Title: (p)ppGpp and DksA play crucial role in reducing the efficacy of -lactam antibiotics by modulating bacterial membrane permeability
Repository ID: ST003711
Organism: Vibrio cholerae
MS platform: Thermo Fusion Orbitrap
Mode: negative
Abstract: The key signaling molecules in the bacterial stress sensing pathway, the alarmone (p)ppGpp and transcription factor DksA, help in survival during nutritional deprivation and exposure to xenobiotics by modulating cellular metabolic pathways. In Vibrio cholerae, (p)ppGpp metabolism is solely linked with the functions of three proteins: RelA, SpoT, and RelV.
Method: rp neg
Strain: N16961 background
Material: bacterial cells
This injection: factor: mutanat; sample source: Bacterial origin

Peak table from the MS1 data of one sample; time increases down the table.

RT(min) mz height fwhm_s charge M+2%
9.71 194.0823 8.6e5 7 - -
9.71 323.2594 7.2e4 11 - -
9.71 637.0105 6.7e4 34 - -
9.71 587.0136 6.6e4 41 - -
9.71 669.0169 5.0e4 37 - -
9.71 502.9950 4.5e4 46 - -
9.71 567.0073 4.2e4 39 - -
9.74 619.0198 7.0e4 34 - -
9.74 605.0043 6.5e4 34 - -
9.74 599.0137 4.6e4 36 - -
9.74 581.0230 4.2e4 46 - -
9.74 622.9950 3.9e4 32 - -
9.77 390.9811 4.9e4 21 - -
9.77 655.0013 4.3e4 37 - -
9.86 387.2866 4.6e5 5 - -
9.86 249.1531 7.4e4 11 - -
9.86 523.3044 4.1e4 13 - -
9.89 454.9937 4.1e4 37 - -
9.92 266.1036 2.0e5 5 - -
9.92 353.2158 4.9e4 41 - -
9.92 584.9979 4.1e4 37 - -
9.98 215.1653 2.6e5 5 - -
10.04 233.1548 4.2e5 7 - -
10.07 295.1375 1.5e5 16 1 -
10.07 485.2829 4.9e4 16 1 -
10.13 283.1375 3.0e5 9 1 -
10.13 293.1796 1.7e5 9 - -
10.13 313.2386 1.1e5 9 - -
10.13 645.4505 9.6e4 37 1 -
10.13 717.4717 7.4e4 37 - -
10.13 850.4834 6.6e4 32 1 -
10.13 787.4748 5.6e4 39 1 -
10.16 714.5084 2.6e6 29 1 -
10.16 782.4958 2.4e5 29 1 -
10.22 241.1811 2.0e5 7 - -
10.22 422.2316 7.6e4 9 - -
10.22 744.5556 7.4e4 30 1 -
10.22 632.4302 4.0e4 18 1 -
10.25 704.4877 6.8e4 27 1 -
10.30 265.1481 3.4e7 9 1 4
10.30 333.1355 5.5e5 9 1 4
10.30 270.2073 1.5e5 5 - -
10.30 350.1256 1.1e5 9 - -
10.30 401.1229 7.8e4 9 - -
10.33 307.1585 3.1e5 7 1 80
10.33 265.0961 5.0e4 7 - -
10.39 250.1450 1.6e5 5 - -
10.42 297.1531 1.8e7 11 1 4
10.42 365.1404 4.5e5 11 1 4
10.42 433.1279 8.1e4 12 1 -
10.42 382.1307 5.2e4 9 1 -
10.45 276.1607 3.5e5 5 1 -
10.48 243.1967 1.6e5 5 - -
10.51 424.2471 4.3e5 7 1 -
10.51 660.4603 7.4e4 20 1 -
10.51 267.1968 5.2e4 7 - -
10.54 450.2628 2.4e6 14 1 3
10.54 518.2502 1.6e5 12 - -
10.54 511.3042 1.1e5 11 1 -
10.54 297.2436 8.3e4 7 - -
10.54 455.2417 6.7e4 7 1 -
10.54 678.4719 4.1e4 12 1 -
10.57 745.5027 5.9e5 21 1 -
10.57 716.5243 4.9e5 20 1 8
10.60 309.1745 5.0e6 9 1 -
10.60 688.4925 1.1e6 34 1 8
10.60 473.2827 1.8e5 12 1 -
10.60 377.1617 1.1e5 7 - -
10.60 756.4801 8.2e4 20 1 11
10.63 279.1637 5.4e4 12 - -
10.66 269.2125 2.5e6 5 1 -
10.66 323.1686 2.3e5 19 1 -
10.66 337.1999 1.2e5 5 - -
10.66 305.1896 6.8e4 5 - -
10.66 321.1741 6.1e4 9 - -
10.66 762.4388 4.4e4 9 1 -
10.69 311.1008 5.7e4 14 - -
10.69 311.2342 4.5e4 7 - -
10.72 311.1688 3.0e7 14 1 4
10.72 379.1561 4.2e5 16 1 4
10.75 275.1689 5.4e5 11 1 4
10.75 447.1436 4.1e4 18 1 -
10.78 353.2004 1.6e6 7 1 4
10.78 362.2466 1.4e5 5 - -
10.78 393.2778 8.6e4 7 1 30
10.86 421.2267 6.0e6 9 1 4
10.86 397.2267 6.8e5 9 1 4
10.86 489.2141 5.8e4 9 - -
10.89 481.2573 7.6e5 9 1 3
10.89 754.4644 8.2e4 16 1 -
10.89 407.2206 5.8e4 9 1 -
10.92 686.4768 2.0e6 14 1 -
10.92 730.4644 1.4e5 16 1 9
10.92 453.2819 5.8e4 7 - -
10.95 662.4769 3.1e6 16 1 8
10.95 441.2529 2.5e5 7 1 -
11.01 660.4611 5.1e5 16 - -
11.01 485.2791 1.0e5 9 1 -
11.04 293.1794 5.7e6 9 1 4
11.04 478.2939 2.6e5 9 1 -
